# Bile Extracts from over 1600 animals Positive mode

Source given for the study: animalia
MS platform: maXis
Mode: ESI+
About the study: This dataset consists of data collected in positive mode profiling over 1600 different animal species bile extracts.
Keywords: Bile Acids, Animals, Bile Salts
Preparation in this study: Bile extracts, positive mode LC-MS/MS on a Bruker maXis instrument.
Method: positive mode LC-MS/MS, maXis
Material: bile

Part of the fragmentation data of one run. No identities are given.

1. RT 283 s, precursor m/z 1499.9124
strong (>30%): 464.2818 465.2822 482.2939 500.3021 999.6047 1000.6131
medium (5-30%): 466.2907 483.2953 484.2913 501.3055 502.3113 522.2846 981.6033 1001.6212 1002.5967
weak (<5%): 466.2320 482.1711 485.2733 982.5730 999.4061 1001.4725 1021.5917

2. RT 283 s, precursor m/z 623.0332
strong (>30%): 477.9882 540.0072 558.0157 623.0328
medium (5-30%): 287.9462 289.9439 331.9531 351.9619 353.9497 393.9658 395.9641 413.9795 415.9702 455.9890 457.9854 475.9922 541.0089 559.0198 620.3818
weak (<5%): 247.9322 309.9519 333.9449

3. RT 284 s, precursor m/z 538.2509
strong (>30%): 538.2487
medium (5-30%): 148.0024 502.2317 520.2355 521.2481
weak (<5%): 128.0214 129.0587 166.0512 175.1437 186.1380 187.0959 339.2764 464.2820 486.2533 487.2734 503.2258 504.2274 504.2783 505.2879 518.1942 522.2489 536.2335

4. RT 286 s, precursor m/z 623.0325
strong (>30%): 477.9868 540.0063 558.0148 623.0328
medium (5-30%): 125.9904 269.9370 287.9477 289.9405 290.9283 309.9538 331.9528 351.9546 393.9688 413.9729 415.9718 455.9879 457.9845 475.9935 478.9797 541.0080 559.0190
weak (<5%): 353.9572

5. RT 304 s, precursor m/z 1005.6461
strong (>30%): 383.3293 401.3400 502.2959 520.3099
medium (5-30%): 215.1807 236.0556 356.2835 365.3165 366.3232 384.3308 402.3442 414.3037 419.3483 420.3571 464.2813 466.2854 503.2992 504.2962 521.3115 538.3075 539.3279 577.3691

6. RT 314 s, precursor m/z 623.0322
strong (>30%): 477.9891 540.0053 558.0158 623.0324
medium (5-30%): 289.9454 290.9254 291.9365 331.9521 351.9608 393.9709 413.9695 415.9713 455.9843 457.9881 475.9935 478.9751 541.0065
weak (<5%): 269.9364 329.9589 333.9511 353.9509 395.9602

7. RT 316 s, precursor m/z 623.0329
strong (>30%): 477.9905 540.0062 558.0182 623.0337
medium (5-30%): 287.9442 289.9429 331.9551 351.9593 353.9545 393.9706 395.9633 413.9763 415.9683 455.9866 457.9808 475.9925 541.0068 559.0188
weak (<5%): 269.9317 291.9389 333.9458 478.9859

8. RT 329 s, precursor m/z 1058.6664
strong (>30%): 506.3283 507.3289
medium (5-30%): 441.3317 504.3117 505.3151 508.3318 524.3388
weak (<5%): 201.1613 356.1862 383.3310 442.3372 459.3447 506.1547 509.3341 522.2950 524.2617 525.3572 538.2662 544.2658 564.3240 580.2885 586.3235

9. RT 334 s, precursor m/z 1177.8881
strong (>30%): 357.2768
medium (5-30%): 358.2804 375.2875
weak (<5%): 339.2670 359.2839 376.2901 393.2982 785.5922 786.5956

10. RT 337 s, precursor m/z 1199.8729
strong (>30%): 415.2799 416.2848
medium (5-30%): 417.2847 433.2924 434.2940
weak (<5%): 357.2757 358.2809 413.2630 414.2730 414.2978 415.1410 417.2142 433.1420 433.1947 435.2885 456.3047 544.2691 807.5613 808.5430 808.5847

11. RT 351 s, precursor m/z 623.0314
strong (>30%): 477.9897 540.0054 558.0178 623.0330
medium (5-30%): 269.9339 289.9409 331.9508 351.9586 393.9694 413.9667 415.9708 455.9866 457.9818 475.9956 478.9958 541.0103
weak (<5%): 287.9504 290.9193 333.9447 353.9597 416.9669 559.0284

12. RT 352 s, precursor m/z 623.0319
strong (>30%): 477.9922 540.0060 558.0193 623.0316
medium (5-30%): 204.9740 289.9397 331.9538 333.9506 351.9574 393.9718 413.9772 415.9703 455.9898 457.9793 475.9945 541.0109
weak (<5%): 269.9329 287.9449 309.9586 349.9665 395.9635 559.0154

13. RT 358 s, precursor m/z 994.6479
strong (>30%): 383.3276 496.3376
medium (5-30%): 104.1027 184.0721 365.3170 384.3335 464.2817 497.3441 498.3443
weak (<5%): 105.1100 366.3224 383.2557 401.2930 401.3527 462.2763 463.2871 478.3394 482.2894 497.2269 499.3780 518.2865 518.3267

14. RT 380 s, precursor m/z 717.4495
strong (>30%): 717.4485
medium (5-30%): 439.3141
weak (<5%): 122.0511 184.0667 238.1406 301.1071 301.1403 311.9239 333.1323 339.3036 384.2949 394.3245 398.1847 428.2029 440.3260 441.3171 465.2378 469.2159 487.2635 526.2712 587.3746 715.4344

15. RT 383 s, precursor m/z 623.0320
strong (>30%): 477.9889 540.0061 558.0169 623.0320
medium (5-30%): 245.9330 331.9533 333.9473 351.9630 393.9686 395.9635 413.9776 415.9766 455.9905 457.9847 475.9906 478.9857 541.0103
weak (<5%): 247.9297 289.9507 291.9440 311.9557 416.9640

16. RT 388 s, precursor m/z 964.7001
strong (>30%): 487.2790 546.3504
medium (5-30%): 104.1036 488.2789 547.3571 548.3580
weak (<5%): 105.1021 146.9815 341.3061 487.1792 489.2681 544.2742 546.1456 547.1913 548.3010

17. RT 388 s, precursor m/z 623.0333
strong (>30%): 477.9853 540.0057 558.0160 623.0285
medium (5-30%): 274.9304 289.9386 291.9363 292.9226 329.9563 331.9538 351.9567 353.9529 373.9615 393.9684 395.9581 413.9779 415.9704 455.9829 457.9836 475.9881 541.0045 559.0139

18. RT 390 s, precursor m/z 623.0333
strong (>30%): 477.9909 540.0054 558.0108 623.0329
medium (5-30%): 165.0904 184.0731 289.9412 311.9469 331.9558 351.9566 393.9667 413.9764 415.9710 455.9891 475.9897 479.0050 541.0054
weak (<5%): 291.9359 329.9550 373.9584 477.0017 478.9680

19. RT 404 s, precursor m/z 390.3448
strong (>30%): 390.3427
medium (5-30%): 139.0696 320.3302
weak (<5%): 110.0538 114.0625 126.0219 126.0640 127.0687 135.1187 138.0655 151.1104 152.0785 153.0823 187.1494 250.1790 291.1964 329.2380 345.2198 347.3186 348.3008 362.3000 362.3483

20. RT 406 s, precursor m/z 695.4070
strong (>30%): 695.4059
weak (<5%): 184.0696 197.1134 219.0445 225.0415 225.1324 271.2416 405.3587 435.2271 565.3303 578.1903 678.3572 693.2497

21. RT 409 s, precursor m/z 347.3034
strong (>30%): 347.3039
medium (5-30%): 137.0717 329.2961 345.3267
weak (<5%): 108.0626 109.0757 123.1160 132.0675 133.0775 136.0617 146.0733 170.8147 189.1691 278.9154 319.3016 345.2272

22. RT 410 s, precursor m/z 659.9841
strong (>30%): 133.0852 184.0773 223.1475 364.3397 544.2603 568.1329
medium (5-30%): 124.0774 148.9977 206.0897 328.1808 383.1892 404.0589 459.2694 489.2075 500.1501 506.3539 657.4041

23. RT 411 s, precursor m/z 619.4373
strong (>30%): 540.0063 619.4390
medium (5-30%): 165.0914 287.9464 331.9527 351.9580 393.9691 413.9683 415.9626 455.9846 475.9923 477.9893 541.0033 558.0157
weak (<5%): 248.9870 289.9445 333.9476 353.9513 393.9253 457.9779 477.9138 539.8922

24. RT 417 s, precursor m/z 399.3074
strong (>30%): 399.3074
medium (5-30%): 119.0793 147.1134 149.1308 189.1294 201.1649 203.1784 357.2901
weak (<5%): 121.0866 131.0841 135.1171 152.1550 157.1016 163.1438 175.1098 175.1478 181.1211 184.0725 195.1356 218.1917 257.1814 261.1779

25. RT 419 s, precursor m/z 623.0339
strong (>30%): 477.9874 540.0040 558.0140 623.0293
medium (5-30%): 125.9903 245.9342 289.9434 291.9368 309.9495 331.9497 351.9610 352.9367 373.9641 393.9706 395.9644 413.9722 415.9698 455.9873 457.9922 475.9922 478.9890 541.0141

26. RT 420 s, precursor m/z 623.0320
strong (>30%): 477.9876 540.0050 558.0188 623.0302
medium (5-30%): 289.9435 290.0016 329.9565 331.9544 333.9477 351.9590 353.9585 373.9606 393.9729 413.9726 415.9735 416.9622 455.9852 457.9821 475.9956 541.0068
weak (<5%): 204.9669 287.9500

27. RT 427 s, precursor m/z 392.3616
strong (>30%): 392.3618
medium (5-30%): 139.0728
weak (<5%): 124.0495 126.0660 128.0595 138.0561 140.0800 145.1006 172.0706 184.0764 216.0694 264.2501 306.1345 308.3314 320.2948 322.3536 323.3399 347.2839 364.3611 373.1743 374.3677 390.3468

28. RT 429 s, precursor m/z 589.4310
strong (>30%): 589.4261
medium (5-30%): 509.2725
weak (<5%): 175.1497 356.2157 373.1817 373.2131 381.3296 393.2116 430.4039 446.1990 453.1898 453.2481 510.2334 510.2849 529.2984 531.2480 531.2816 587.3329

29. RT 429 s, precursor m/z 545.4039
strong (>30%): 545.4003
medium (5-30%): 184.0725 487.2756
weak (<5%): 104.1039 176.9706 218.0814 341.2709 341.2998 461.2386 487.2346 488.2811 503.2956 510.4389 530.2754 543.4349

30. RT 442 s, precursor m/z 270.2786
strong (>30%): 102.0898 133.0985
medium (5-30%): 158.1475

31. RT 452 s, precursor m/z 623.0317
strong (>30%): 477.9884 540.0046 623.0293
medium (5-30%): 289.9431 331.9538 351.9627 353.9567 393.9698 413.9750 415.9729 455.9796 457.9795 475.9936 478.9896 539.8969 541.0070 558.0183 559.0255
weak (<5%): 204.9690 269.9294 274.9323 291.9385

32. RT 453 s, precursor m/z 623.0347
strong (>30%): 477.9866 540.0056 623.0361
medium (5-30%): 204.9746 289.9417 329.9528 331.9530 351.9601 353.9564 393.9685 413.9759 415.9651 455.9877 457.9841 475.9948 478.9895 539.9075 540.9988 558.0126
weak (<5%): 248.9759 373.9598 559.0135

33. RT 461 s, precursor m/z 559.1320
strong (>30%): 559.1253
medium (5-30%): 140.0744 225.0649 226.2027 227.0333 275.1561 285.0053 286.9930 299.0454 299.0662 357.0573
weak (<5%): 177.1505 225.0254 226.0681 228.0440 301.0629 355.0589 356.0750 359.0689 364.3287 523.1140 557.4098

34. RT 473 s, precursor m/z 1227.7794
strong (>30%): 204.0839 520.5071 521.5063
medium (5-30%): 126.0563 186.0743 205.0911 264.2686 265.2666 282.2672 366.1379 502.5015 520.3742 521.4672 522.5247 538.5191 539.5162 682.5615 683.5462 844.6053 845.6605 1006.6465
weak (<5%): 1209.7338

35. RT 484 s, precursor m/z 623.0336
strong (>30%): 393.9681 477.9859 540.0060 558.0170 623.0325
medium (5-30%): 125.9938 289.9402 291.9398 311.9473 331.9535 351.9557 352.9370 353.9478 373.9386 373.9648 413.9777 415.9465 415.9767 455.9796 457.9766 475.9900 541.0037

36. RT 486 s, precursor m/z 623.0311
strong (>30%): 477.9847 540.0027 558.0165 623.0339
medium (5-30%): 245.9383 269.9387 289.9522 290.9257 309.9556 329.9561 331.9496 393.9708 395.9597 411.9718 413.9781 415.9734 455.9880 457.9839 475.9940 478.9826 540.9978 559.0100

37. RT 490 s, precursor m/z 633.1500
strong (>30%): 633.1489
medium (5-30%): 158.9646 225.0621 226.9480 357.0672
weak (<5%): 167.0578 179.0331 224.0652 225.0410 226.8775 266.9714 285.0018 299.0522 301.0701 329.2143 329.2519 358.0785 359.0662 361.0189 373.0671 430.8548 631.5676

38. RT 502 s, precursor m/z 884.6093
strong (>30%): 884.6082
medium (5-30%): 158.9684 200.9543 226.9275 226.9537 270.9778 544.2742
weak (<5%): 133.9895 141.0653 184.0694 200.9326 216.9191 232.9107 347.0919 352.8629 352.9269 368.7685 404.9337 545.2952 703.0288 709.1443 723.5244

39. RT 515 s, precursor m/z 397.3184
strong (>30%): 397.3192
medium (5-30%): 109.0398 184.0706 319.2758 395.3288
weak (<5%): 121.0942 135.0005 135.0952 136.9830 145.0794 176.0714 184.0389 321.3184 329.2179

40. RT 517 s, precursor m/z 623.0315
strong (>30%): 393.9646 455.9838 540.0051 558.0159 623.0323
medium (5-30%): 125.9854 158.9594 226.9494 269.9375 289.9427 290.9370 291.9396 331.9579 353.9456 413.9757 415.9562 416.9485 475.9698 476.0040 477.9838 541.0051 558.9799

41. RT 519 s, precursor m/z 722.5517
strong (>30%): 722.5530
medium (5-30%): 184.0728
weak (<5%): 135.0047 158.9613 174.9472 184.8885 185.0420 200.9525 203.0544 226.9406 244.9766 267.0785 286.0158 310.9255 382.7526 401.2560 415.3159 539.5172 540.5234 560.5120 593.8003 720.5417

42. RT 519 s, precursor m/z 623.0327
strong (>30%): 477.9879 540.0110 623.0316
medium (5-30%): 200.9482 216.9249 226.9486 287.9445 289.9422 333.9469 351.9563 354.9424 393.9590 413.9781 415.9725 455.9902 457.9670 475.9386 475.9885 539.9191 541.0107 558.0067 559.0260

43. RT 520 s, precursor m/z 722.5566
strong (>30%): 722.5529
medium (5-30%): 184.0749
weak (<5%): 135.0009 149.0185 158.9600 174.9512 184.0501 200.9539 203.0437 226.9269 226.9594 242.9409 244.9781 250.8896 310.9041 378.9066 380.9307 416.2653 416.3180 520.5099 539.5229 639.4554

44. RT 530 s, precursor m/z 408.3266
strong (>30%): 408.3253
medium (5-30%): 135.0004 156.0813 168.0769 184.0737 198.0963 264.2663 380.3404 381.3366
weak (<5%): 130.0580 154.0656 196.0742 197.0176 197.0704 197.0908 264.2337 352.2525

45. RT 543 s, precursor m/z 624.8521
strong (>30%): 622.0330
medium (5-30%): 158.9612 216.9222 226.9528 413.9730 477.9799 540.0093 623.0312
weak (<5%): 200.9436 218.9240 270.9773 287.9476 291.9415 292.9205 331.9528 393.9657 415.9745 455.9961 475.9849 478.9876 558.0200 621.8318

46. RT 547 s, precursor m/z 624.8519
strong (>30%): 622.0295
medium (5-30%): 158.9635 216.9212 226.9522 477.9904 540.0039 623.0299
weak (<5%): 200.9516 218.9224 289.9429 291.9460 338.3433 373.9683 393.9725 413.9760 415.9622 455.9872 457.9860 475.9932 539.9478 540.9988 558.0057

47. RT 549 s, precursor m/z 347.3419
strong (>30%): 347.3401
medium (5-30%): 137.1044
weak (<5%): 122.0828 135.0927 136.0886 138.0943 149.0974 150.1123 184.8713

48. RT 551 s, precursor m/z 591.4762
strong (>30%): 591.4744
medium (5-30%): 173.0642 184.8914 216.9253 260.9307 573.4692 574.4614 575.4545 589.4252

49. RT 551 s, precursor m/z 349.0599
strong (>30%): 347.3387
medium (5-30%): 137.1031 149.1007 234.2080 318.2990 347.2532
weak (<5%): 135.0894 207.1502 224.2067

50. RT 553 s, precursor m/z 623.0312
strong (>30%): 413.9684 477.9929 540.0059 558.0143 623.0307
medium (5-30%): 125.9944 158.9602 226.9378 287.9360 289.9398 291.9487 331.9557 351.9529 352.9544 415.9676 416.9759 455.9575 456.0016 457.9799 475.9924 539.9050 541.0058

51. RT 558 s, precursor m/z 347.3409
strong (>30%): 347.3387
medium (5-30%): 109.0634 137.1041 138.1059 164.1274 332.3154
weak (<5%): 110.0756 148.0627 151.1240 165.1409 306.0954 318.2598 345.2331

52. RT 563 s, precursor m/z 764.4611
strong (>30%): 158.9630 226.9501 560.5019
medium (5-30%): 227.9571 561.5014 562.5098
weak (<5%): 159.0039 207.0584 216.9228 225.1023 561.4328

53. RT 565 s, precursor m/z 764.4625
strong (>30%): 158.9632 226.9502 560.4938
medium (5-30%): 561.4973
weak (<5%): 158.9223 159.9471 159.9687 216.9181 218.9045 226.8154 227.9519 353.8782 371.1591 555.4708 561.3685 562.5212 760.6048

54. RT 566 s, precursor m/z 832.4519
strong (>30%): 158.9638 226.9498
medium (5-30%): 227.9555 294.9363 560.4904 561.4976
weak (<5%): 158.9210 159.9698 184.0716 184.8945 216.9233 228.9505 284.9123 295.9341 297.1756 352.8988 354.8985 420.8809 561.4071 652.3117 776.5893 829.6284

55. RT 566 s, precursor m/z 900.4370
strong (>30%): 158.9636 226.9503
medium (5-30%): 294.9399 560.5000 561.5035
weak (<5%): 158.8976 216.9152 227.9517 294.8874 352.8905 354.8959 362.9303 420.8846 425.8410 430.8462 460.8313 560.3894 560.4481 561.4308 562.4891 592.4468 776.5822

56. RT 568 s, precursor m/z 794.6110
strong (>30%): 794.6121
medium (5-30%): 186.0739 216.9144 226.9509 542.4832 560.4991 561.5035
weak (<5%): 135.0067 158.9725 198.9713 218.9280 226.9195 245.0159 260.9445 275.2031 309.1532 352.9005 666.4422 666.4794 667.4609 725.5306 726.5875

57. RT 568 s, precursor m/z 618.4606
strong (>30%): 226.9512 477.9737 539.9973 557.9988 560.5005 561.5062
medium (5-30%): 158.9623 186.9527 287.9261 299.1261 393.9594 413.9660 476.0147 539.9550 560.4142 586.5595 616.5499

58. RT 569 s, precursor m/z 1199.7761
strong (>30%): 1199.7805
medium (5-30%): 1197.7617
weak (<5%): 219.1766 226.9343 226.9479 666.4591 676.3239 725.5491 729.3016 794.5746 794.6292 899.4920 1197.6982

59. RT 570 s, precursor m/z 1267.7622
strong (>30%): 1199.7930 1200.7827 1201.7942
medium (5-30%): 200.9077 362.9282 430.9126 794.5829 1197.7366 1199.5120 1199.5751 1202.7493
weak (<5%): 1203.7693

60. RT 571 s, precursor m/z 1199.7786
strong (>30%): 1199.7809
weak (<5%): 218.9187 226.9524 362.9098 385.8818 406.9255 420.8627 544.3166 560.4673 564.2340 626.8553 675.3698 725.5524 730.2662 794.6110 1184.0712 1197.6678 1197.7716

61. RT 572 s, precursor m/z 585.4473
strong (>30%): 585.4481
medium (5-30%): 158.9585 200.9449 226.9480 264.2746 311.0630 313.0345 529.3576 582.5979 583.3452 583.4044 583.4651
weak (<5%): 107.9640 176.0494 256.2393

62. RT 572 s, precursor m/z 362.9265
strong (>30%): 361.3552
medium (5-30%): 123.0890 135.0856 158.9432 158.9617 346.3288
weak (<5%): 124.0929 149.1056 226.9440 347.3371 361.1037 361.1441

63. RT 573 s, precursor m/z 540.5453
strong (>30%): 200.9516 264.2679 540.5462
medium (5-30%): 134.9988 252.2732 256.2630 265.2635 266.2816 270.9740 282.2640 284.2913 336.9301 504.5124 522.5178 523.5216 524.5340
weak (<5%): 158.9591 216.9266 257.2664 268.9469 538.5043 538.5505
